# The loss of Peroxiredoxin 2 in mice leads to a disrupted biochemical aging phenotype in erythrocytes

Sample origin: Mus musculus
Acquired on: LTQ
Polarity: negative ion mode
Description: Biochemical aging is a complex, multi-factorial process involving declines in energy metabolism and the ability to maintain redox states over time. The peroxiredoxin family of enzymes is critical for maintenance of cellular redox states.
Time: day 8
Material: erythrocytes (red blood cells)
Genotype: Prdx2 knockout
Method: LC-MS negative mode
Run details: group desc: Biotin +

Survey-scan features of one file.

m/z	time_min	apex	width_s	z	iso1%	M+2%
298.5	3.67	1.0e3	4	-	-	-
446.6	3.67	9.7e2	7	-	-	-
524.4	3.68	1.4e3	6	-	-	-
434.0	3.68	1.3e3	4	-	-	-
415.7	3.68	9.7e2	6	-	-	-
325.1	3.68	3.4e3	2	-	-	-
280.4	3.68	1.7e3	3	-	-	-
266.6	3.68	1.2e3	8	-	-	-
394.8	3.68	1.1e3	12	-	-	-
326.5	3.69	1.6e3	5	-	-	-
506.1	3.69	1.4e3	8	-	-	-
332.7	3.69	1.3e3	6	-	-	-
376.0	3.69	1.1e3	2	-	-	-
374.5	3.69	1.1e3	6	-	-	-
204.3	3.70	1.3e3	9	-	-	-
436.5	3.70	1.2e3	5	-	-	-
235.1	3.70	1.0e3	5	-	-	-
407.5	3.70	9.9e2	5	-	-	-
345.3	3.71	1.3e3	7	-	-	-
226.3	3.71	1.3e3	10	-	-	-
356.1	3.71	1.4e3	4	-	-	-
258.3	3.71	1.4e3	5	-	-	-
310.6	3.71	9.6e2	1	-	-	-
556.3	3.72	1.1e3	4	-	-	-
246.3	3.73	1.7e3	14	-	-	-
500.4	3.73	1.4e3	4	-	-	-
328.2	3.73	1.2e3	6	-	-	-
398.8	3.73	1.1e3	5	-	-	-
272.4	3.74	1.5e3	9	-	-	-
442.3	3.74	1.0e3	7	-	-	-
436.7	3.74	9.8e2	6	-	-	-
302.6	3.74	9.6e2	5	-	-	-
448.6	3.74	1.4e3	7	-	-	-
228.2	3.75	3.9e3	3	-	-	-
328.6	3.75	2.2e3	27	-	-	-
265.1	3.75	1.4e3	10	-	-	-
338.5	3.75	1.3e3	3	-	-	-
315.2	3.75	1.2e3	6	-	-	-
327.4	3.75	1.1e3	3	-	-	-
417.9	3.76	2.0e3	11	-	-	-
313.3	3.76	1.2e3	3	-	-	-
342.3	3.76	1.0e3	3	-	-	-
314.3	3.76	9.4e2	3	-	-	-
446.8	3.77	1.9e3	2	-	-	-
350.4	3.77	1.7e3	6	-	-	-
300.5	3.77	1.4e3	5	-	-	-
501.8	3.77	1.4e3	4	-	-	-
267.3	3.77	1.2e3	7	-	-	-
356.9	3.78	2.3e3	7	-	-	-
365.4	3.78	1.4e3	4	-	-	-
498.4	3.78	1.0e3	6	-	-	-
285.3	3.78	1.8e3	6	-	-	-
476.5	3.78	1.1e3	4	-	-	-
246.9	3.79	1.7e3	5	-	-	-
449.4	3.79	1.6e3	3	-	-	-
362.7	3.79	1.5e3	4	-	-	-
419.5	3.79	1.1e3	3	-	-	-
308.6	3.79	1.1e3	6	-	-	-
405.2	3.79	1.0e3	4	-	-	-
412.7	3.79	9.5e2	7	-	-	-
312.5	3.80	3.6e3	27	-	-	-
266.9	3.80	2.0e3	22	-	-	-
415.9	3.80	1.3e3	3	-	-	-
426.6	3.80	1.1e3	5	-	-	-
416.8	3.80	1.1e3	5	-	-	-
369.5	3.80	9.5e2	5	-	-	-
251.9	3.80	9.4e2	4	-	-	-
301.1	3.81	2.8e3	3	1	30	-
278.3	3.81	2.1e3	18	-	-	-
327.8	3.81	1.7e3	2	-	-	-
311.5	3.81	1.7e3	5	-	-	-
375.4	3.81	1.1e3	5	-	-	-
363.3	3.81	9.8e2	5	-	-	-
573.8	3.81	1.5e3	2	-	-	-
390.3	3.81	1.4e3	2	-	-	-
462.3	3.81	1.0e3	4	-	-	-
204.1	3.82	2.2e3	3	-	-	-
250.2	3.82	1.6e3	7	-	-	-
522.0	3.82	1.5e3	6	-	-	-
222.2	3.82	1.4e3	5	-	-	-
350.6	3.83	1.8e3	46	-	-	-
235.1	3.83	1.4e3	7	-	-	-
327.1	3.83	1.2e3	7	-	-	-
522.4	3.83	1.2e3	3	-	-	-
240.2	3.83	1.1e3	5	-	-	-
535.3	3.83	9.9e2	2	-	-	-
502.1	3.84	1.2e3	4	-	-	-
428.2	3.84	1.0e3	9	-	-	-
365.2	3.84	1.0e3	13	-	-	-
519.6	3.84	1.0e3	8	-	-	-
512.9	3.84	9.8e2	6	-	-	-
452.5	3.84	9.8e2	5	-	-	-
310.8	3.84	1.9e3	4	-	-	-
286.9	3.84	1.7e3	11	-	-	-
417.9	3.84	1.6e3	4	-	-	-
300.3	3.84	1.4e3	2	-	-	-
387.7	3.84	1.1e3	6	-	-	-
508.1	3.84	1.1e3	3	1	30	-
331.5	3.84	1.0e3	8	-	-	-
333.6	3.85	3.5e3	26	-	-	-
500.2	3.85	2.1e3	4	-	-	-
176.2	3.85	1.8e3	10	-	-	-
246.2	3.85	1.8e3	11	-	-	-
329.5	3.85	1.4e3	14	-	-	-
402.6	3.85	1.1e3	5	1	42	-
547.3	3.85	1.0e3	3	-	-	-
550.2	3.85	9.6e2	3	-	-	-
324.5	3.85	9.4e2	7	-	-	-
374.6	3.85	9.3e2	14	-	-	-
403.1	3.86	1.4e3	3	1	34	-
140.2	3.86	1.2e3	13	-	-	-
344.0	3.87	1.2e3	8	-	-	-
496.4	3.87	9.6e2	7	-	-	-
312.9	3.87	4.7e3	3	-	-	-
418.6	3.87	1.9e3	10	-	-	-
264.7	3.87	1.6e3	4	-	-	-
464.4	3.87	1.2e3	3	-	-	-
408.1	3.87	1.0e3	4	-	-	-
203.0	3.88	3.4e3	5	-	-	-
349.9	3.88	9.7e2	4	-	-	-
341.1	3.89	2.4e3	3	1	37	-
315.1	3.89	1.1e3	6	-	-	-
493.5	3.90	1.2e3	3	-	-	-
292.2	3.90	1.2e3	4	-	-	-
612.4	3.90	1.1e3	3	-	-	-
520.5	3.90	1.1e3	11	-	-	-
224.2	3.90	9.5e2	5	-	-	-
469.2	3.91	1.0e3	2	-	-	-
264.3	3.92	1.4e3	9	-	-	-
309.0	3.92	1.3e3	11	-	-	-
442.6	3.92	9.5e2	3	-	-	-
316.6	3.93	3.2e3	41	-	-	-
510.7	3.93	1.3e3	1	-	-	-
372.3	3.93	1.2e3	6	-	-	-
310.1	3.93	1.1e3	1	-	-	-
311.1	3.94	1.6e3	10	-	-	-
518.6	3.94	1.3e3	5	-	-	-
461.8	3.94	1.3e3	3	-	-	-
325.7	3.94	1.2e3	7	-	-	-
430.7	3.94	1.0e3	2	-	-	-
226.2	3.95	1.4e3	6	-	-	-
441.8	3.95	1.2e3	6	-	-	-
378.8	3.95	1.2e3	8	-	-	-
429.6	3.95	1.1e3	5	-	-	-
586.5	3.95	1.0e3	2	-	-	-
556.4	3.96	1.0e3	2	-	-	-
564.6	3.96	9.5e2	3	-	-	-
625.1	3.96	9.3e2	4	-	-	-
202.3	3.97	2.7e3	4	-	-	-
326.8	3.97	1.6e3	5	-	-	-
342.5	3.97	1.5e3	5	-	-	-
424.6	3.97	1.2e3	3	-	-	-
468.6	3.97	1.1e3	9	-	-	-
363.2	3.97	1.1e3	10	-	-	-
428.1	3.97	1.1e3	3	-	-	-
291.3	3.97	9.8e2	8	-	-	-
478.0	3.97	2.7e3	4	-	-	-
328.6	3.97	2.0e3	6	-	-	-
484.6	3.97	1.7e3	11	-	-	-
247.0	3.97	1.5e3	6	-	-	-
416.9	3.97	1.4e3	10	-	-	-
308.5	3.97	1.3e3	3	-	-	-
517.5	3.97	9.5e2	7	-	-	-
242.3	3.98	9.8e3	2	-	-	-
303.5	3.98	2.3e3	3	-	-	-
341.2	3.98	2.3e3	3	-	-	-
298.2	3.98	2.0e3	3	-	-	-
223.1	3.98	1.8e3	7	-	-	-
546.4	3.98	9.9e2	6	-	-	-
341.0	3.99	1.8e3	3	-	-	-
273.0	3.99	1.8e3	18	-	-	-
421.0	3.99	1.5e3	3	-	-	-
234.3	3.99	1.0e3	4	-	-	-
371.4	3.99	9.9e2	3	-	-	-
356.6	4.00	3.5e3	17	-	-	-
345.2	4.00	2.1e3	3	-	-	-
456.5	4.00	1.7e3	5	-	-	-
384.3	4.00	1.6e3	5	-	-	-
417.5	4.00	2.0e3	4	-	-	-
194.3	4.00	1.8e3	4	-	-	-
370.8	4.00	1.3e3	5	-	-	-
385.0	4.00	1.3e3	6	-	-	-
258.4	4.00	1.0e3	3	-	-	-
510.4	4.00	9.4e2	4	-	-	-
268.4	4.01	1.5e3	6	-	-	-
237.1	4.01	1.3e3	6	-	-	-
434.2	4.01	1.3e3	2	-	-	-
446.1	4.01	1.1e3	11	-	-	-
238.1	4.01	1.0e3	4	-	-	-
259.3	4.02	2.9e3	2	-	-	-
300.6	4.02	1.4e3	3	-	-	-
349.8	4.02	1.2e3	7	-	-	-
386.3	4.02	9.9e2	4	-	-	-
359.2	4.02	9.8e2	4	-	-	-
282.3	4.03	2.5e3	17	-	-	-
326.3	4.03	2.0e3	5	-	-	-
350.7	4.03	1.9e3	8	-	-	-
327.3	4.03	1.3e3	5	-	-	-
348.6	4.03	1.1e3	3	-	-	-
479.2	4.03	1.1e3	4	-	-	-
